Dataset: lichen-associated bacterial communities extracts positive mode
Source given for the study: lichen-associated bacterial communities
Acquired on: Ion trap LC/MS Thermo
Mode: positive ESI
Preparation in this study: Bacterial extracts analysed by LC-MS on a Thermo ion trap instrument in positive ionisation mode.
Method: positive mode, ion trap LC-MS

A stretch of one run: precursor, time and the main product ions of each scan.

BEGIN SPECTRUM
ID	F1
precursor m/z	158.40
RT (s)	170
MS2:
1) 46.02=8
2) 70.78=10
3) 78.94=16
4) 88.79=21
5) 96.84=34
6) 102.01=7
7) 103.92=8
8) 106.81=36
9) 107.81=9
10) 114.10=11
11) 114.84=19
12) 124.68=100
13) 128.25=9
14) 128.90=49
15) 130.76=64
16) 132.89=12
17) 134.53=7
18) 140.91=28
19) 144.99=7
20) 146.57=57
21) 147.68=8
22) 153.68=11
END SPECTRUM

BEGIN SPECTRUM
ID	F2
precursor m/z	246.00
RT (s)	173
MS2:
1) 120.06=24
2) 143.71=3
3) 147.13=5
4) 159.97=3
5) 201.09=4
6) 216.32=6
7) 217.09=33
8) 227.43=5
9) 228.92=100
10) 235.69=5
11) 236.40=3
END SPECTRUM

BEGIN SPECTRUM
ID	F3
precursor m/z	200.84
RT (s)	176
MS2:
1) 100.93=5
2) 110.87=11
3) 128.75=100
4) 146.74=13
5) 182.89=27
END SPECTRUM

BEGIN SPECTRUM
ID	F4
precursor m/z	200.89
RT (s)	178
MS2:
1) 100.90=4
2) 110.86=23
3) 127.99=5
4) 128.80=100
5) 146.73=13
6) 182.91=39
7) 200.73=3
END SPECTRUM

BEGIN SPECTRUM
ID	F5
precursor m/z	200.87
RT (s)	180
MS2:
1) 110.82=23
2) 127.73=7
3) 128.78=100
4) 146.78=12
5) 182.91=36
END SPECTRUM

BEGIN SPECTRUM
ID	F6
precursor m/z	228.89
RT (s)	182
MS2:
1) 100.95=6
2) 110.85=5
3) 128.73=53
4) 140.86=11
5) 146.78=61
6) 192.94=16
7) 209.71=4
8) 210.87=100
9) 228.55=4
END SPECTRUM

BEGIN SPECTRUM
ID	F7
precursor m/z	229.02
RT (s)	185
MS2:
1) 82.96=3
2) 100.93=5
3) 110.90=4
4) 128.21=4
5) 128.82=60
6) 140.77=19
7) 146.08=5
8) 146.82=56
9) 192.91=15
10) 209.97=4
11) 210.91=100
END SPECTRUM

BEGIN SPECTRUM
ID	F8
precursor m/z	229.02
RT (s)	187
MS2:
1) 70.79=3
2) 82.77=4
3) 101.01=10
4) 110.97=9
5) 128.04=4
6) 128.80=59
7) 140.86=16
8) 146.78=68
9) 193.00=20
10) 210.86=100
END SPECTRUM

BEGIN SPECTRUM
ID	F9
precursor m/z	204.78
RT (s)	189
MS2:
1) 70.07=15
2) 83.96=7
3) 93.35=7
4) 110.11=16
5) 120.09=27
6) 128.62=8
7) 132.08=48
8) 134.17=11
9) 138.18=16
10) 148.20=7
11) 149.03=41
12) 158.59=4
13) 163.07=16
14) 176.87=100
15) 179.18=14
16) 183.35=8
17) 186.07=11
18) 187.18=13
19) 187.92=16
20) 189.32=14
21) 193.86=7
22) 194.75=25
END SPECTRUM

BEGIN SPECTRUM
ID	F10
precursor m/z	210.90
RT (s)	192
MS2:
1) 69.96=19
2) 85.94=14
3) 105.01=8
4) 106.97=8
5) 110.92=3
6) 121.20=5
7) 126.86=20
8) 131.21=6
9) 138.09=6
10) 140.87=15
11) 147.10=16
12) 149.09=3
13) 154.90=8
14) 166.97=3
15) 175.05=8
16) 183.00=48
17) 193.01=100
18) 194.05=11
END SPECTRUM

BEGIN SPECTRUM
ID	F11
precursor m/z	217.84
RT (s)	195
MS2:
1) 117.76=26
2) 128.88=11
3) 146.88=19
4) 157.04=9
5) 159.03=23
6) 161.01=9
7) 161.96=15
8) 167.47=8
9) 170.56=21
10) 171.83=21
11) 173.81=10
12) 175.04=7
13) 184.03=9
14) 185.15=14
15) 188.20=10
16) 189.06=27
17) 199.19=11
18) 199.99=10
19) 200.84=100
20) 202.79=19
21) 207.80=10
22) 217.57=13
END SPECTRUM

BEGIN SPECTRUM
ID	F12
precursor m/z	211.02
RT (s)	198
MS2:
1) 70.00=16
2) 70.91=6
3) 85.85=5
4) 92.71=3
5) 96.88=3
6) 108.97=5
7) 110.93=4
8) 122.81=5
9) 126.04=7
10) 126.83=8
11) 128.81=4
12) 138.16=3
13) 141.00=6
14) 147.24=5
15) 151.01=6
16) 155.13=3
17) 174.94=6
18) 182.93=34
19) 193.00=100
20) 194.04=6
END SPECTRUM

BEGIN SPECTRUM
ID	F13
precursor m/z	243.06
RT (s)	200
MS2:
1) 109.05=28
2) 119.99=21
3) 120.69=32
4) 133.99=18
5) 147.08=17
6) 148.03=26
7) 155.00=18
8) 169.91=17
9) 185.08=54
10) 186.98=59
11) 197.56=33
12) 206.27=31
13) 210.36=17
14) 214.19=80
15) 215.18=48
16) 216.47=39
17) 217.80=19
18) 224.96=64
19) 228.69=34
20) 233.23=51
21) 237.70=39
22) 242.77=100
END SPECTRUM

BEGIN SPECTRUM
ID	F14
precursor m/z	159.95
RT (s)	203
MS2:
1) 79.11=14
2) 85.88=3
3) 88.69=9
4) 96.79=27
5) 113.17=3
6) 114.64=14
7) 116.93=15
8) 122.80=11
9) 124.98=17
10) 128.81=8
11) 130.76=80
12) 131.75=5
13) 132.62=24
14) 141.44=100
15) 142.10=96
16) 144.96=4
17) 146.80=8
18) 149.05=5
19) 152.40=4
20) 159.85=4
END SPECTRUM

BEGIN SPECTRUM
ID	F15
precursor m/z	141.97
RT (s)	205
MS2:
1) 43.30=8
2) 43.95=100
3) 58.01=7
4) 70.08=5
5) 83.94=36
6) 85.58=8
7) 98.87=23
8) 103.80=3
9) 123.92=8
END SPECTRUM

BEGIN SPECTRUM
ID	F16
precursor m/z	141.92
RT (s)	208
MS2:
1) 42.86=7
2) 43.90=100
3) 58.08=5
4) 83.94=44
5) 85.66=9
6) 98.89=12
7) 113.18=5
8) 131.37=10
END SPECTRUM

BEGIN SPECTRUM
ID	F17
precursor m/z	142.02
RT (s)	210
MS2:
1) 43.26=11
2) 43.92=100
3) 57.88=9
4) 58.74=3
5) 84.01=32
6) 98.83=10
7) 124.07=11
END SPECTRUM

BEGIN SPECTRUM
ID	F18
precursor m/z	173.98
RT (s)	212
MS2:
1) 96.60=13
2) 113.83=12
3) 114.91=11
4) 116.08=18
5) 118.02=15
6) 128.84=100
7) 130.85=10
8) 137.89=13
9) 140.91=8
10) 142.03=75
11) 142.80=10
12) 143.85=11
13) 144.90=46
14) 145.99=37
15) 146.75=60
16) 148.85=13
17) 149.70=14
18) 155.87=73
19) 159.82=9
20) 167.34=9
21) 169.67=9
22) 174.01=12
END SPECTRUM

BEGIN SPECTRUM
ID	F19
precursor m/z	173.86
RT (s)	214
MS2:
1) 91.12=9
2) 113.99=20
3) 114.95=11
4) 127.66=15
5) 128.89=100
6) 130.93=25
7) 141.08=18
8) 141.92=64
9) 142.81=8
10) 143.60=11
11) 144.73=57
12) 146.07=12
13) 146.78=60
14) 147.87=8
15) 148.96=62
16) 149.83=43
17) 154.94=10
18) 156.02=66
19) 158.97=28
20) 159.77=12
21) 169.78=8
22) 174.10=10
END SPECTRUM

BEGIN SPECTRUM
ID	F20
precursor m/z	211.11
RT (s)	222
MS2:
1) 70.01=19
2) 70.82=4
3) 86.03=8
4) 126.20=3
5) 126.88=11
6) 128.85=8
7) 138.09=9
8) 141.14=6
9) 147.05=7
10) 149.09=3
11) 150.60=7
12) 155.11=4
13) 174.98=9
14) 183.00=42
15) 192.95=100
16) 194.05=8
17) 194.87=3
18) 211.50=5
END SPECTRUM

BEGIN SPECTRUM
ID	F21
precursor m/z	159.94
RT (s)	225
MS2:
1) 52.92=5
2) 96.83=24
3) 113.95=11
4) 117.11=3
5) 118.42=5
6) 124.60=9
7) 129.85=6
8) 130.90=55
9) 131.90=11
10) 141.14=7
11) 141.98=100
12) 142.98=6
13) 146.56=13
14) 148.29=4
15) 159.61=20
END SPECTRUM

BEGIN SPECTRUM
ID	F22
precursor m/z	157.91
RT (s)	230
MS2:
1) 71.87=5
2) 84.18=4
3) 84.89=6
4) 96.81=8
5) 106.08=7
6) 106.87=41
7) 110.73=4
8) 124.71=100
9) 128.87=7
10) 129.97=9
11) 138.76=7
12) 140.08=5
13) 140.83=57
14) 147.78=8
15) 148.44=3
16) 155.05=9
17) 157.71=7
END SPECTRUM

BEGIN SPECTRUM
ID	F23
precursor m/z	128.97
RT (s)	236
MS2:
1) 43.79=5
2) 82.89=16
3) 83.98=10
4) 99.00=7
5) 100.39=9
6) 101.00=39
7) 110.85=100
8) 111.92=9
9) 116.96=3
10) 128.84=10
END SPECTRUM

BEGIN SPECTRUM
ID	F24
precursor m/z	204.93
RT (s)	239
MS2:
1) 94.00=59
2) 109.97=15
3) 120.04=11
4) 120.66=10
5) 131.96=10
6) 134.36=11
7) 134.97=10
8) 141.07=16
9) 145.16=18
10) 148.16=29
11) 148.99=100
12) 159.91=24
13) 163.03=59
14) 167.97=14
15) 175.83=18
16) 176.99=74
17) 181.68=15
18) 186.24=56
19) 186.98=27
20) 188.19=11
21) 194.40=13
22) 205.11=11
END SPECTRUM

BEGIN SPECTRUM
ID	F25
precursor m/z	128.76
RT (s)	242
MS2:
1) 43.97=5
2) 71.92=3
3) 83.99=9
4) 85.98=5
5) 98.98=4
6) 100.37=7
7) 100.98=26
8) 104.24=3
9) 110.11=4
10) 110.89=100
11) 128.72=6
END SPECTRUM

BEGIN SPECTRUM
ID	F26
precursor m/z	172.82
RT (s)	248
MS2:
1) 67.57=10
2) 90.18=13
3) 114.83=20
4) 122.58=9
5) 126.57=10
6) 128.86=100
7) 130.83=23
8) 131.78=12
9) 137.52=9
10) 142.88=32
11) 144.22=21
12) 144.96=26
13) 146.46=65
14) 148.03=8
15) 148.74=50
16) 149.57=30
17) 154.45=38
18) 158.42=18
19) 159.18=10
20) 166.42=11
21) 167.69=24
22) 172.75=12
END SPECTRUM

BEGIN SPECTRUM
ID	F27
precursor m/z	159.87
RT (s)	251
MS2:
1) 80.98=8
2) 85.81=3
3) 88.81=27
4) 96.86=7
5) 103.83=3
6) 106.68=5
7) 113.68=4
8) 114.76=26
9) 121.98=11
10) 125.57=6
11) 128.85=31
12) 130.81=34
13) 132.06=3
14) 135.94=5
15) 141.10=8
16) 141.94=100
17) 146.69=13
18) 153.51=6
19) 159.52=31
END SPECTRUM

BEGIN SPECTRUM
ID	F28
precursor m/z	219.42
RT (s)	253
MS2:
1) 145.89=3
2) 201.14=3
3) 202.14=12
4) 203.08=100
5) 204.21=12
END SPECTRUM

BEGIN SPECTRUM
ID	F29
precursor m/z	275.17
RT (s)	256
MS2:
1) 81.23=4
2) 107.05=6
3) 157.91=10
4) 165.12=4
5) 187.03=8
6) 214.60=17
7) 218.85=21
8) 228.81=13
9) 233.16=4
10) 235.53=11
11) 236.87=17
12) 242.89=16
13) 246.15=18
14) 250.51=3
15) 251.92=4
16) 252.67=100
17) 256.37=4
18) 257.26=5
19) 265.99=3
20) 272.29=4
21) 275.37=17
END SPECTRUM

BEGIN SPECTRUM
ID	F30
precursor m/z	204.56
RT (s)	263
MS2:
1) 82.62=21
2) 94.02=52
3) 107.27=24
4) 110.00=19
5) 119.69=14
6) 129.91=13
7) 133.19=40
8) 134.05=21
9) 147.83=17
10) 149.09=21
11) 160.08=19
12) 161.01=23
13) 163.12=72
14) 167.79=23
15) 176.44=44
16) 177.13=42
17) 180.85=35
18) 186.19=100
19) 186.97=60
20) 188.16=61
21) 189.40=35
22) 194.18=42
END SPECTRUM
